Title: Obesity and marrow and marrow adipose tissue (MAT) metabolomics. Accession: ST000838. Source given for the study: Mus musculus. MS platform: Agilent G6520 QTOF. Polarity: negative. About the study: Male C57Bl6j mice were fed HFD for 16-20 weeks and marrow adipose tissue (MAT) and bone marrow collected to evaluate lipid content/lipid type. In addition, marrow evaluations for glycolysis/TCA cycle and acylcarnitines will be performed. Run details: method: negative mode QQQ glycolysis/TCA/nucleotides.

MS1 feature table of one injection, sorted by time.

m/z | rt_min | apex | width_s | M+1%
530.321 | 25.62 | 9.3e2 | 58 | -
368.891 | 25.62 | 7.6e2 | 17 | -
534.813 | 25.64 | 1.1e3 | 158 | -
253.024 | 25.64 | 1.0e3 | 26 | -
371.872 | 25.64 | 9.3e2 | 44 | -
209.067 | 25.66 | 8.7e2 | 41 | -
285.102 | 25.66 | 7.8e2 | 56 | -
578.821 | 25.67 | 1.1e3 | 149 | -
297.032 | 25.71 | 7.4e2 | 17 | -
233.062 | 25.72 | 1.1e3 | 23 | -
191.022 | 25.72 | 8.3e2 | 56 | -
515.287 | 25.74 | 9.3e2 | 25 | -
331.924 | 25.76 | 1.1e3 | 30 | -
208.073 | 25.79 | 8.8e2 | 84 | -
214.916 | 25.79 | 8.3e2 | 75 | -
442.871 | 25.82 | 1.6e3 | 124 | -
294.892 | 25.86 | 1.4e3 | 74 | -
456.835 | 25.87 | 1.0e3 | 121 | -
345.093 | 25.87 | 7.8e2 | 17 | -
504.301 | 25.89 | 8.5e2 | 26 | -
475.846 | 25.91 | 9.6e2 | 36 | -
486.258 | 25.91 | 8.8e2 | 27 | -
338.973 | 25.92 | 1.0e3 | 10 | -
414.877 | 25.96 | 8.5e2 | 66 | -
500.842 | 26.00 | 9.1e2 | 69 | -
173.077 | 26.00 | 8.5e2 | 47 | -
515.285 | 26.02 | 1.0e3 | 31 | -
412.828 | 26.02 | 1.0e3 | 96 | -
476.845 | 26.02 | 7.7e2 | 14 | -
371.872 | 26.05 | 8.3e2 | 33 | -
253.020 | 26.07 | 9.3e2 | 23 | -
446.242 | 26.09 | 7.5e2 | 19 | -
352.863 | 26.10 | 1.1e3 | 14 | -
439.882 | 26.10 | 7.7e2 | 8 | -
476.848 | 26.10 | 7.6e2 | 7 | -
230.918 | 26.17 | 8.6e2 | 45 | -
430.839 | 26.20 | 8.2e2 | 55 | -
212.932 | 26.22 | 1.2e3 | 42 | -
253.023 | 26.22 | 9.2e2 | 15 | -
345.090 | 26.25 | 7.9e2 | 4 | -
293.894 | 26.29 | 1.6e3 | 96 | -
475.847 | 26.29 | 8.6e2 | 36 | -
194.937 | 26.32 | 7.6e2 | 14 | -
253.020 | 26.35 | 9.6e2 | 13 | -
274.054 | 26.39 | 7.3e2 | 23 | -
398.867 | 26.40 | 1.5e3 | 230 | -
444.868 | 26.40 | 8.2e2 | 80 | -
248.048 | 26.44 | 9.0e2 | 32 | -
212.930 | 26.47 | 1.0e3 | 9 | -
477.266 | 26.49 | 8.3e2 | 7 | -
439.879 | 26.54 | 8.7e2 | 41 | -
473.271 | 26.55 | 1.0e3 | 23 | -
418.234 | 26.55 | 9.9e2 | 14 | -
209.068 | 26.55 | 8.1e2 | 25 | -
637.348 | 26.55 | 7.8e2 | 10 | -
294.894 | 26.59 | 1.1e3 | 10 | -
543.293 | 26.59 | 8.9e2 | 5 | -
331.922 | 26.62 | 1.5e3 | 62 | -
371.868 | 26.63 | 9.3e2 | 9 | -
727.368 | 26.63 | 9.1e2 | 10 | -
445.255 | 26.63 | 8.0e2 | 10 | -
332.143 | 26.63 | 7.4e2 | 14 | -
416.275 | 26.67 | 1.3e3 | 14 | -
253.020 | 26.67 | 1.2e3 | 8 | -
367.889 | 26.67 | 1.0e3 | 41 | -
432.268 | 26.67 | 1.0e3 | 15 | -
460.247 | 26.67 | 8.7e2 | 9 | -
177.040 | 26.68 | 8.9e2 | 7 | -
372.139 | 26.68 | 7.6e2 | 34 | -
474.259 | 26.70 | 9.3e2 | 19 | -
173.077 | 26.70 | 8.6e2 | 163 | -
294.891 | 26.73 | 1.2e3 | 21 | -
209.066 | 26.73 | 1.1e3 | 7 | -
192.072 | 26.73 | 8.4e2 | 31 | -
415.182 | 26.73 | 8.0e2 | 19 | -
248.049 | 26.75 | 9.8e2 | 13 | -
59.015 | 26.75 | 7.8e2 | 35 | -
531.303 | 26.77 | 1.2e3 | 19 | -
471.266 | 26.77 | 1.0e3 | 6 | -
285.052 | 26.77 | 7.5e2 | 6 | -
119.016 | 26.78 | 1.3e3 | 16 | -
119.020 | 26.80 | 1.4e3 | 20 | -
459.310 | 26.82 | 1.4e3 | 19 | -
699.360 | 26.82 | 1.2e3 | 18 | 50
284.271 | 26.82 | 8.9e2 | 95 | -
698.355 | 26.82 | 8.0e2 | 26 | -
197.961 | 26.82 | 7.9e2 | 33 | -
458.224 | 26.83 | 1.2e3 | 28 | -
193.057 | 26.83 | 8.9e2 | 70 | -
511.286 | 26.83 | 7.8e2 | 10 | -
390.256 | 26.85 | 1.7e3 | 88 | -
516.291 | 26.85 | 1.4e3 | 23 | -
591.335 | 26.85 | 1.2e3 | 30 | -
261.059 | 26.85 | 1.2e3 | 141 | -
177.044 | 26.85 | 1.1e3 | 41 | -
116.964 | 26.85 | 8.1e2 | 55 | -
753.384 | 26.87 | 1.1e3 | 123 | -
432.261 | 26.87 | 9.9e2 | 14 | -
450.314 | 26.87 | 9.7e2 | 20 | -
475.286 | 26.88 | 1.4e3 | 17 | -
275.222 | 26.88 | 1.2e3 | 50 | -
636.362 | 26.88 | 1.1e3 | 96 | -
432.268 | 26.88 | 1.1e3 | 13 | -
285.103 | 26.88 | 8.6e2 | 18 | -
334.142 | 26.88 | 8.1e2 | 7 | -
617.352 | 26.90 | 1.2e3 | 15 | -
755.375 | 26.90 | 8.9e2 | 11 | -
699.368 | 26.92 | 1.3e3 | 18 | -
291.101 | 26.92 | 1.0e3 | 61 | -
332.141 | 26.92 | 9.6e2 | 11 | -
547.311 | 26.92 | 7.5e2 | 23 | -
188.984 | 26.93 | 8.3e2 | 7 | -
417.189 | 26.93 | 7.8e2 | 16 | -
697.355 | 26.95 | 1.6e3 | 101 | -
380.909 | 26.95 | 1.6e3 | 19 | -
164.839 | 26.95 | 1.5e3 | 5 | -
419.217 | 26.95 | 1.5e3 | 37 | -
474.256 | 26.95 | 1.3e3 | 9 | -
527.282 | 26.95 | 1.3e3 | 117 | -
388.976 | 26.95 | 1.3e3 | 30 | -
460.238 | 26.95 | 1.3e3 | 27 | -
238.982 | 26.95 | 1.3e3 | 8 | -
248.046 | 26.95 | 1.3e3 | 8 | -
514.296 | 26.95 | 1.2e3 | 73 | -
661.376 | 26.95 | 1.2e3 | 107 | 65
317.100 | 26.95 | 1.2e3 | 8 | -
401.203 | 26.95 | 1.2e3 | 23 | -
500.277 | 26.95 | 1.1e3 | 35 | -
356.997 | 26.95 | 1.0e3 | 92 | -
398.867 | 26.95 | 1.0e3 | 12 | -
360.147 | 26.95 | 1.0e3 | 19 | -
528.297 | 26.95 | 9.3e2 | 6 | -
639.324 | 26.95 | 9.0e2 | 24 | -
377.091 | 26.95 | 8.4e2 | 23 | -
556.334 | 26.95 | 8.1e2 | 37 | -
691.360 | 26.95 | 8.1e2 | 30 | -
558.325 | 26.95 | 7.9e2 | 18 | -
431.186 | 26.95 | 7.8e2 | 16 | -
263.061 | 26.95 | 7.3e2 | 7 | -
464.275 | 26.97 | 1.5e3 | 11 | -
729.364 | 26.97 | 1.2e3 | 166 | -
511.286 | 26.97 | 9.4e2 | 19 | -
682.348 | 26.97 | 8.9e2 | 31 | -
192.071 | 26.97 | 8.2e2 | 54 | -
565.296 | 26.97 | 7.8e2 | 25 | -
344.986 | 26.98 | 1.3e3 | 37 | -
485.273 | 26.98 | 1.2e3 | 20 | -
375.186 | 26.98 | 9.4e2 | 17 | -
420.226 | 26.98 | 8.7e2 | 10 | -
171.140 | 26.98 | 7.6e2 | 56 | -
532.320 | 27.00 | 1.5e3 | 19 | -
607.367 | 27.02 | 1.0e3 | 22 | -
465.267 | 27.02 | 8.3e2 | 23 | -
446.242 | 27.03 | 1.6e3 | 6 | -
617.353 | 27.03 | 1.2e3 | 8 | -
543.300 | 27.03 | 1.1e3 | 39 | -
683.345 | 27.03 | 1.1e3 | 96 | -
520.297 | 27.03 | 8.1e2 | 33 | -
199.807 | 27.03 | 7.9e2 | 35 | -
367.068 | 27.05 | 9.6e2 | 31 | -
643.366 | 27.05 | 9.5e2 | 23 | -
709.363 | 27.05 | 7.9e2 | 18 | -
699.362 | 27.07 | 1.6e3 | 100 | -
294.893 | 27.07 | 1.3e3 | 62 | -
664.342 | 27.07 | 1.3e3 | 94 | -
299.822 | 27.07 | 9.9e2 | 36 | -
506.294 | 27.07 | 9.7e2 | 19 | -
681.355 | 27.08 | 1.2e3 | 79 | -
727.366 | 27.10 | 1.6e3 | 87 | 43
665.337 | 27.10 | 1.2e3 | 83 | -
754.384 | 27.10 | 7.5e2 | 23 | -
233.062 | 27.12 | 1.2e3 | 35 | -
199.172 | 27.12 | 8.6e2 | 31 | -
448.270 | 27.12 | 7.7e2 | 14 | -
755.387 | 27.12 | 7.4e2 | 5 | -
348.880 | 27.13 | 1.5e3 | 49 | -
605.348 | 27.13 | 1.2e3 | 69 | -
248.047 | 27.15 | 1.4e3 | 17 | -
617.348 | 27.15 | 1.1e3 | 10 | -
235.925 | 27.15 | 9.2e2 | 39 | -
533.320 | 27.15 | 7.5e2 | 6 | -
329.932 | 27.15 | 7.4e2 | 7 | -
592.331 | 27.15 | 7.4e2 | 30 | -
250.982 | 27.17 | 1.6e3 | 15 | -
331.923 | 27.17 | 1.1e3 | 26 | -
458.229 | 27.17 | 8.5e2 | 20 | -
558.326 | 27.17 | 8.4e2 | 36 | -
401.201 | 27.17 | 8.2e2 | 13 | -
368.889 | 27.17 | 7.5e2 | 29 | -
174.061 | 27.18 | 1.2e3 | 81 | -
275.110 | 27.18 | 1.1e3 | 17 | -
639.323 | 27.18 | 7.3e2 | 23 | -
519.285 | 27.20 | 1.0e3 | 36 | -
408.286 | 27.22 | 1.5e3 | 68 | -
516.291 | 27.22 | 1.4e3 | 10 | -
755.380 | 27.22 | 9.7e2 | 71 | -
346.098 | 27.22 | 8.6e2 | 20 | -
435.287 | 27.23 | 1.5e3 | 84 | -
297.826 | 27.23 | 1.2e3 | 127 | -
476.329 | 27.23 | 1.2e3 | 9 | -
